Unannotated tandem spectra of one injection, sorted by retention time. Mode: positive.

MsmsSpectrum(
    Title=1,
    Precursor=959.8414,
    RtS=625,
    peakList=[(88.112, 136), (102.128, 999), (103.131, 122)]
)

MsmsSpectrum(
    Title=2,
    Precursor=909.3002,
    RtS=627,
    peakList=[(604.824, 76), (605.545, 33), (605.843, 164), (606.843, 89), (607.853, 54), (608.862, 97), (609.865, 113), (610.877, 64), (611.889, 39), (626.494, 39), (626.604, 39), (627.522, 100), (905.761, 193), (909.301, 999)]
)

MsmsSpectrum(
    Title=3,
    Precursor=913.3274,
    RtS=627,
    peakList=[(264.268, 42), (591.537, 89), (592.534, 54), (608.864, 194), (609.867, 216), (610.875, 190), (611.878, 141), (612.885, 77), (613.896, 30), (614.626, 31), (894.862, 204), (895.866, 93), (896.773, 24), (913.327, 999)]
)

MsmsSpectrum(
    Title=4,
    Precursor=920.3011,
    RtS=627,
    peakList=[(613.891, 347), (614.896, 762), (615.899, 999), (616.902, 47)]
)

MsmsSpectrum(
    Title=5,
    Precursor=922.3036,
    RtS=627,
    peakList=[(577.522, 11), (601.510, 5), (612.891, 9), (613.888, 6), (614.913, 6), (615.896, 13), (616.906, 20), (617.908, 5), (623.495, 6), (919.379, 7), (922.305, 999)]
)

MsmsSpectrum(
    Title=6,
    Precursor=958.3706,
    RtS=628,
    peakList=[(59.061, 62), (88.114, 216), (102.129, 56), (589.511, 56), (610.879, 33), (625.530, 33), (675.543, 51), (958.382, 999)]
)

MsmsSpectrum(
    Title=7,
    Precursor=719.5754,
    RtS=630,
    peakList=[(184.075, 42), (321.213, 38), (351.230, 55), (369.348, 100), (687.712, 6), (719.574, 999)]
)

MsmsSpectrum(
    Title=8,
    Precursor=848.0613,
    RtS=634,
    peakList=[(547.475, 348), (548.467, 244), (548.493, 236), (549.477, 174), (549.504, 299), (550.489, 640), (550.519, 279), (551.508, 511), (574.490, 422), (575.501, 571), (576.507, 999), (577.525, 268), (601.514, 365), (602.515, 584)]
)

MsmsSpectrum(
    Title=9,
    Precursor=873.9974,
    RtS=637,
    peakList=[(573.488, 94), (574.486, 297), (574.542, 90), (575.500, 636), (576.509, 999), (577.514, 93), (578.528, 128), (578.548, 142), (591.535, 251), (599.503, 307), (600.510, 759), (601.516, 105), (602.523, 241), (856.744, 543)]
)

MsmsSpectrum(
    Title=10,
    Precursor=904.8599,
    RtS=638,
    peakList=[(575.505, 63), (578.522, 42), (579.527, 41), (601.520, 154), (602.524, 490), (603.530, 729), (604.539, 895), (605.543, 999), (606.555, 428), (607.559, 484), (630.556, 64), (631.562, 113), (887.801, 239), (901.933, 43)]
)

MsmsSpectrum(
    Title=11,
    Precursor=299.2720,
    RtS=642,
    peakList=[(88.111, 89), (96.951, 107), (130.937, 433), (153.010, 86), (175.136, 33), (187.002, 595), (189.163, 69), (191.179, 52), (203.185, 72), (217.191, 74), (243.062, 206), (281.195, 148), (281.252, 63), (299.276, 999)]
)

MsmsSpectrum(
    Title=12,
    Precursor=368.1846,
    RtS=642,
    peakList=[(88.112, 999), (89.116, 559), (90.118, 126), (102.130, 42), (160.120, 60), (256.213, 57), (333.270, 129)]
)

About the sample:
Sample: method: reversed-phase LC-MS positive mode QTOF; run type: pooled QC
Data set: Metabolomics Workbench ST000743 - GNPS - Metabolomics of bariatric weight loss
